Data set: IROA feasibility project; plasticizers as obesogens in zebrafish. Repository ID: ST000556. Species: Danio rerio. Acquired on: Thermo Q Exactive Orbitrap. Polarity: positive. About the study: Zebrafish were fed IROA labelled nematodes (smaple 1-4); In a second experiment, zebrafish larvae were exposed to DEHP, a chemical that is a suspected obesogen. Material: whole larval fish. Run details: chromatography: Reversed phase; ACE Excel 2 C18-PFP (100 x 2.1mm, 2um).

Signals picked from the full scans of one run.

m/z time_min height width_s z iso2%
147.025 0.59 2.0e5 3 - -
92.043 0.59 2.0e5 2 - -
114.004 0.59 1.8e5 2 - -
74.531 0.59 1.7e5 2 - -
139.527 0.59 1.5e5 2 - -
117.990 0.59 1.1e5 2 - -
141.006 0.59 9.3e4 3 - -
238.883 0.59 7.9e4 1 - -
203.033 0.59 7.8e4 3 - -
182.902 0.59 7.3e4 2 - -
79.516 0.59 7.2e4 3 - -
103.526 0.59 6.5e4 1 - -
271.915 0.59 6.4e4 3 - -
133.994 0.59 6.4e4 1 - -
192.939 0.59 6.2e4 2 - -
182.962 0.59 6.2e4 2 - -
140.526 0.59 6.0e4 1 - -
106.037 0.59 5.1e4 3 - -
138.520 0.59 4.5e4 1 - -
142.035 0.59 3.1e5 2 - -
114.987 0.59 2.8e5 2 1 12
140.996 0.59 2.7e5 3 1 68
223.989 0.59 2.7e5 2 - -
199.927 0.59 2.5e5 2 - -
232.928 0.59 2.3e5 2 - -
198.940 0.59 2.2e5 2 - -
279.910 0.59 2.0e5 2 - -
158.971 0.59 2.0e5 3 - -
127.003 0.59 2.0e5 2 - -
172.008 0.59 1.9e5 3 1 15
281.943 0.59 1.9e5 2 - -
169.975 0.59 1.9e5 3 - -
283.939 0.59 1.9e5 2 1 49
200.973 0.59 1.8e5 2 1 -
107.960 0.59 1.8e5 2 - -
74.033 0.59 1.8e5 1 - -
255.943 0.59 1.7e5 2 - -
100.510 0.59 1.7e5 2 - -
124.024 0.59 1.7e5 2 - -
124.500 0.59 1.5e5 2 - -
267.927 0.59 1.4e5 1 - -
188.978 0.59 1.4e5 2 - -
134.992 0.59 1.2e5 2 - -
195.926 0.59 1.2e5 2 - -
187.056 0.59 1.2e5 2 - -
94.521 0.59 1.1e5 2 - -
260.010 0.59 1.1e5 2 - -
137.007 0.59 1.1e5 1 - -
146.975 0.59 1.0e5 2 - -
185.982 0.59 8.7e4 2 - -
93.024 0.59 8.0e4 2 - -
126.983 0.59 8.0e4 2 - -
283.905 0.59 7.7e4 2 - -
115.494 0.59 7.2e4 2 - -
256.894 0.59 7.0e4 2 - -
119.014 0.59 7.0e4 1 - -
244.946 0.59 6.5e4 1 - -
117.997 0.59 6.2e4 2 - -
131.481 0.59 6.2e4 2 - -
147.952 0.59 5.1e4 2 - -
240.953 0.59 5.1e4 2 - -
101.527 0.59 3.6e5 3 - -
104.008 0.59 3.5e5 2 - -
95.044 0.59 3.5e5 3 - -
257.976 0.59 3.4e5 2 1 17
84.038 0.59 3.1e5 3 - -
111.039 0.59 3.1e5 3 - -
94.546 0.59 3.0e5 2 - -
120.981 0.59 3.0e5 2 - -
100.029 0.59 2.9e5 3 - -
91.524 0.59 2.9e5 3 - -
82.022 0.59 2.9e5 2 - -
99.003 0.59 2.8e5 2 - -
71.029 0.59 2.8e5 2 - -
217.988 0.59 2.7e5 2 - -
105.963 0.59 2.6e5 2 - -
181.988 0.59 2.6e5 3 - -
233.966 0.59 2.4e5 2 - -
88.525 0.59 2.2e5 3 - -
70.514 0.59 2.2e5 2 - -
197.926 0.59 2.2e5 2 - -
97.991 0.59 1.9e5 3 - -
234.961 0.59 1.8e5 2 1 -
147.989 0.59 1.8e5 2 - -
118.035 0.59 1.7e5 2 - -
126.998 0.59 1.6e5 2 - -
155.030 0.59 1.6e5 3 - -
123.013 0.59 1.5e5 2 - -
88.521 0.59 1.5e5 3 - -
108.536 0.59 1.5e5 3 - -
219.984 0.59 1.5e5 2 - -
165.050 0.59 1.5e5 2 - -
265.014 0.59 1.4e5 2 1 -
207.985 0.59 1.3e5 4 - -
114.497 0.59 1.3e5 2 - -
70.979 0.59 1.2e5 2 - -
210.950 0.59 1.2e5 2 - -
304.959 0.59 1.1e5 2 - -
220.980 0.59 1.1e5 2 - -
80.034 0.59 1.1e5 2 - -
80.016 0.59 1.1e5 2 - -
163.045 0.59 1.0e5 3 - -
139.988 0.59 1.0e5 3 - -
140.002 0.59 1.0e5 2 - -
133.983 0.59 9.3e4 2 - -
190.002 0.59 9.1e4 3 - -
261.005 0.59 9.0e4 2 - -
164.040 0.59 8.9e4 2 - -
224.989 0.59 8.5e4 2 - -
128.520 0.59 7.7e4 1 - -
273.952 0.59 7.6e4 1 - -
171.006 0.59 7.4e4 3 - -
136.509 0.59 7.2e4 2 - -
104.523 0.59 7.2e4 1 - -
141.921 0.59 7.0e4 3 - -
154.941 0.59 6.8e4 2 - -
98.471 0.59 6.8e4 2 - -
116.972 0.59 6.5e4 2 - -
306.956 0.59 6.5e4 2 - -
182.947 0.59 5.9e4 3 - -
123.040 0.60 3.7e5 3 - -
163.964 0.60 1.9e5 3 - -
124.989 0.60 1.4e5 1 - -
90.020 0.60 1.3e5 4 - -
72.009 0.60 1.2e5 2 - -
147.516 0.60 1.2e5 2 - -
198.928 0.60 1.1e5 3 - -
281.906 0.60 1.1e5 2 - -
106.539 0.60 1.0e5 2 - -
208.989 0.60 9.8e4 2 - -
196.927 0.60 9.6e4 2 - -
117.980 0.60 9.1e4 2 - -
102.518 0.60 8.2e4 2 - -
151.994 0.60 8.2e4 1 - -
111.020 0.60 8.1e4 3 - -
146.980 0.60 8.1e4 2 - -
133.976 0.60 6.8e4 2 - -
202.996 0.60 5.6e4 3 - -
112.967 0.60 5.6e4 3 - -
115.964 0.60 5.6e4 2 - -
240.880 0.60 5.5e4 1 - -
93.513 0.60 5.3e4 2 - -
132.489 0.60 5.1e4 2 - -
119.975 0.60 4.6e4 2 - -
162.967 0.60 4.4e4 2 - -
177.957 0.60 1.7e5 4 - -
92.040 0.60 8.5e4 2 - -
96.526 0.60 8.1e4 2 - -
108.926 0.60 6.5e4 1 - -
104.030 0.60 6.4e4 1 - -
130.492 0.60 6.2e4 2 - -
201.928 0.60 6.1e4 2 - -
89.465 0.60 4.5e4 1 - -
97.534 0.60 2.6e5 1 - -
102.535 0.60 2.0e5 3 - -
211.002 0.60 1.4e5 3 - -
256.981 0.60 7.5e4 1 - -
86.026 0.60 7.4e4 3 - -
118.484 0.60 6.3e4 1 - -
123.023 0.60 6.0e4 2 - -
100.534 0.60 5.3e4 2 - -
95.031 0.60 5.0e4 3 - -
210.986 0.60 4.5e4 2 - -
197.040 0.60 4.5e4 2 - -
107.476 0.60 4.3e4 2 - -
100.529 0.61 8.1e4 3 - -
139.497 0.61 6.4e4 2 - -
119.001 0.61 7.8e4 2 - -
195.968 0.61 1.1e5 29 - -
141.978 0.62 8.4e4 2 - -
163.107 0.62 5.7e4 2 - -
170.505 0.62 5.5e4 1 - -
149.991 0.62 4.7e4 1 - -
201.993 0.63 4.0e5 2 - -
129.102 0.63 2.2e5 2 - -
148.110 0.63 1.6e5 2 - -
173.997 0.63 1.6e5 2 - -
124.015 0.63 8.0e4 2 - -
70.065 0.63 6.4e4 2 - -
163.084 0.63 5.4e4 2 - -
215.087 0.63 5.0e4 1 - -
84.081 0.63 2.1e5 3 - -
231.065 0.63 1.3e5 2 - -
204.956 0.63 6.5e4 1 - -
253.047 0.63 6.2e4 1 - -
124.037 0.63 5.3e4 3 - -
120.966 0.63 4.9e4 1 - -
152.947 0.64 3.2e5 2 - -
170.957 0.64 1.3e5 2 - -
200.958 0.64 5.8e4 1 - -
80.948 0.64 5.0e4 2 - -
177.061 0.64 2.9e5 1 - -
220.935 0.64 2.7e5 2 - -
288.921 0.64 1.7e5 2 - -
327.051 0.64 1.7e5 1 - -
245.048 0.64 6.7e4 1 - -
356.908 0.64 6.2e4 2 - -
440.870 0.64 5.9e4 2 - -
313.036 0.64 5.3e4 1 - -
194.945 0.64 4.5e4 1 - -
